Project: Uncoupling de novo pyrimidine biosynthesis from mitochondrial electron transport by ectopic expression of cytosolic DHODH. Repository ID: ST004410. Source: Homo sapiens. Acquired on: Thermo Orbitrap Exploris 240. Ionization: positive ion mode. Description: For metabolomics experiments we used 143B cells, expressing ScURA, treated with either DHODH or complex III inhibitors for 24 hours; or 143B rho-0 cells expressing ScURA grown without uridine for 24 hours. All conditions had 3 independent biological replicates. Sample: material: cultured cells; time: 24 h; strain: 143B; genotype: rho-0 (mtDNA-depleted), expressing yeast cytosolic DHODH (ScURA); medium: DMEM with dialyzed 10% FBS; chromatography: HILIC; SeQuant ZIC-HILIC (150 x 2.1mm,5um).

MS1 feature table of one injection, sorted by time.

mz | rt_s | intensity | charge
101.071 | 247 | 3.2e5 | -
112.087 | 247 | 2.5e5 | -
115.087 | 247 | 1.2e5 | -
146.081 | 247 | 8.7e4 | -
476.063 | 247 | 8.7e4 | -
284.161 | 247 | 8.2e4 | -
772.586 | 247 | 7.6e4 | -
140.986 | 247 | 6.1e4 | -
242.083 | 248 | 8.8e5 | -
293.171 | 248 | 4.8e5 | -
474.149 | 248 | 1.8e5 | -
220.095 | 248 | 1.1e5 | -
241.071 | 248 | 7.9e4 | -
315.153 | 248 | 7.5e4 | -
319.116 | 248 | 6.1e4 | -
350.192 | 249 | 5.4e5 | 1
173.128 | 249 | 1.9e5 | -
371.237 | 249 | 1.9e5 | -
164.092 | 249 | 1.1e5 | -
536.126 | 249 | 9.1e4 | -
212.088 | 249 | 7.8e4 | -
262.144 | 249 | 6.1e4 | -
162.076 | 250 | 7.7e5 | -
226.925 | 250 | 9.3e4 | -
372.223 | 250 | 6.6e4 | -
334.223 | 250 | 6.6e4 | -
73.028 | 250 | 6.3e4 | -
327.166 | 251 | 1.1e5 | -
132.093 | 251 | 1.0e5 | -
270.075 | 251 | 6.1e4 | -
132.099 | 252 | 6.9e5 | -
191.103 | 252 | 1.1e5 | -
747.573 | 252 | 7.3e4 | -
194.118 | 253 | 2.9e5 | -
132.110 | 253 | 1.3e5 | -
132.123 | 253 | 1.0e5 | -
87.094 | 253 | 8.3e4 | -
784.586 | 253 | 1.3e5 | -
294.174 | 253 | 8.3e4 | -
226.927 | 253 | 7.5e4 | -
788.611 | 253 | 7.0e4 | -
190.107 | 254 | 9.3e5 | -
310.176 | 254 | 1.0e5 | -
734.566 | 254 | 1.0e5 | -
300.121 | 254 | 9.2e4 | -
718.575 | 255 | 1.3e5 | -
205.126 | 256 | 1.6e5 | -
327.090 | 258 | 6.5e4 | -
130.050 | 259 | 1.1e6 | -
189.087 | 259 | 9.4e5 | -
225.085 | 259 | 9.4e4 | -
794.548 | 259 | 6.1e4 | -
116.071 | 260 | 1.4e5 | -
211.105 | 260 | 9.8e4 | -
211.069 | 261 | 3.6e5 | -
189.123 | 261 | 1.3e5 | -
471.206 | 261 | 6.5e4 | -
267.109 | 263 | 1.7e5 | -
208.064 | 263 | 6.1e4 | -
130.050 | 264 | 4.4e5 | -
209.092 | 264 | 2.8e5 | -
132.108 | 264 | 1.2e5 | -
239.201 | 264 | 6.3e4 | -
189.087 | 265 | 9.7e5 | 1
195.123 | 265 | 4.6e5 | -
220.118 | 265 | 3.0e5 | -
172.060 | 265 | 1.5e5 | -
221.113 | 266 | 7.2e4 | -
280.139 | 266 | 6.8e4 | -
133.100 | 267 | 2.0e5 | -
212.102 | 267 | 9.1e4 | -
103.087 | 267 | 9.1e5 | -
98.071 | 267 | 4.9e5 | -
101.071 | 267 | 2.7e5 | -
127.073 | 267 | 2.4e5 | -
112.087 | 267 | 1.5e5 | -
115.087 | 267 | 1.1e5 | -
112.051 | 267 | 6.1e4 | -
190.107 | 268 | 9.0e5 | -
130.159 | 268 | 7.3e5 | -
209.092 | 268 | 3.0e5 | -
212.099 | 268 | 2.2e5 | -
311.197 | 268 | 1.9e5 | -
192.024 | 268 | 1.7e5 | -
192.065 | 268 | 1.2e5 | -
132.122 | 268 | 9.7e4 | -
403.112 | 268 | 6.1e4 | -
444.271 | 269 | 9.8e4 | -
132.122 | 269 | 9.1e4 | -
118.086 | 271 | 6.3e5 | 1
209.092 | 271 | 2.9e5 | 1
80.050 | 271 | 7.0e4 | -
133.099 | 272 | 4.3e5 | -
514.312 | 272 | 1.2e5 | -
212.088 | 272 | 1.0e5 | -
343.190 | 272 | 1.0e5 | -
522.379 | 272 | 8.6e4 | 1
341.098 | 272 | 6.2e4 | -
370.234 | 273 | 9.0e5 | -
195.123 | 273 | 5.2e5 | -
166.107 | 273 | 1.7e5 | -
425.301 | 273 | 1.1e5 | -
329.142 | 273 | 1.1e5 | -
387.154 | 273 | 9.2e4 | -
734.569 | 273 | 7.6e4 | -
87.093 | 274 | 8.1e4 | -
185.048 | 274 | 7.7e4 | -
69.070 | 275 | 3.5e5 | -
246.108 | 275 | 7.2e4 | -
279.093 | 275 | 6.7e4 | -
176.066 | 276 | 4.0e5 | 1
787.604 | 276 | 2.5e5 | -
227.064 | 276 | 1.3e5 | -
132.116 | 277 | 9.5e4 | -
132.087 | 277 | 6.3e4 | -
389.203 | 278 | 2.1e5 | -
257.074 | 278 | 1.1e5 | -
132.123 | 278 | 9.5e4 | -
785.589 | 278 | 8.3e4 | -
132.106 | 279 | 4.4e5 | -
248.149 | 279 | 9.1e4 | -
319.055 | 279 | 8.7e4 | -
205.082 | 279 | 8.4e4 | -
132.110 | 279 | 7.3e4 | -
195.123 | 280 | 5.4e5 | -
213.123 | 280 | 2.6e5 | -
251.124 | 280 | 2.5e5 | -
104.053 | 281 | 7.4e5 | -
307.044 | 281 | 1.2e5 | -
291.070 | 281 | 3.3e5 | 1
132.104 | 283 | 1.0e6 | -
212.099 | 283 | 3.1e5 | -
132.107 | 283 | 1.6e5 | -
150.054 | 283 | 1.6e5 | -
137.046 | 283 | 7.7e4 | -
212.104 | 283 | 6.5e4 | -
193.095 | 286 | 1.4e5 | -
150.060 | 287 | 5.9e5 | -
176.038 | 287 | 3.5e5 | 1
150.063 | 287 | 1.5e5 | -
190.107 | 288 | 1.0e6 | -
194.048 | 288 | 5.8e5 | -
150.062 | 288 | 2.8e5 | -
150.054 | 288 | 2.0e5 | -
102.055 | 288 | 2.0e5 | -
150.055 | 289 | 3.2e5 | -
150.054 | 289 | 2.1e5 | -
148.043 | 289 | 1.6e5 | -
212.090 | 289 | 1.4e5 | -
238.012 | 289 | 1.2e5 | -
150.065 | 289 | 6.8e4 | -
133.133 | 289 | 6.6e4 | -
127.087 | 289 | 6.0e4 | -
280.090 | 290 | 2.8e5 | 1
151.058 | 290 | 2.7e5 | -
365.055 | 290 | 1.3e5 | -
166.053 | 290 | 1.2e5 | -
302.072 | 290 | 6.0e4 | -
194.022 | 291 | 5.8e5 | 1
407.160 | 291 | 2.2e5 | 1
172.040 | 291 | 7.9e4 | -
85.076 | 292 | 2.1e5 | -
388.190 | 292 | 1.7e5 | 1
151.055 | 292 | 1.4e5 | -
445.165 | 293 | 3.3e5 | -
491.178 | 293 | 1.2e5 | -
270.145 | 293 | 1.1e5 | -
188.035 | 293 | 9.0e4 | -
361.146 | 293 | 8.1e4 | -
106.049 | 294 | 8.7e4 | -
105.056 | 294 | 7.7e4 | -
266.013 | 294 | 7.2e4 | -
405.110 | 295 | 1.5e5 | -
103.087 | 295 | 8.0e5 | -
194.048 | 295 | 5.8e5 | -
258.108 | 295 | 5.5e5 | 1
98.071 | 295 | 4.7e5 | -
101.071 | 295 | 2.6e5 | -
112.087 | 295 | 1.8e5 | -
310.140 | 295 | 1.3e5 | -
115.087 | 295 | 6.7e4 | -
140.082 | 295 | 6.2e4 | -
234.015 | 297 | 7.9e4 | -
332.122 | 299 | 6.3e4 | -
157.061 | 301 | 1.0e5 | -
205.094 | 303 | 1.9e5 | -
205.090 | 304 | 1.1e5 | -
188.065 | 304 | 1.0e5 | -
232.040 | 305 | 7.3e4 | -
227.079 | 307 | 5.7e5 | 1
243.053 | 307 | 2.3e5 | -
431.169 | 307 | 1.8e5 | -
255.134 | 307 | 1.4e5 | -
190.107 | 308 | 9.7e5 | -
249.061 | 308 | 9.1e5 | 1
218.092 | 308 | 1.5e5 | -
212.089 | 308 | 1.2e5 | -
416.185 | 309 | 2.7e5 | 1
460.149 | 309 | 2.0e5 | -
170.060 | 309 | 1.5e5 | -
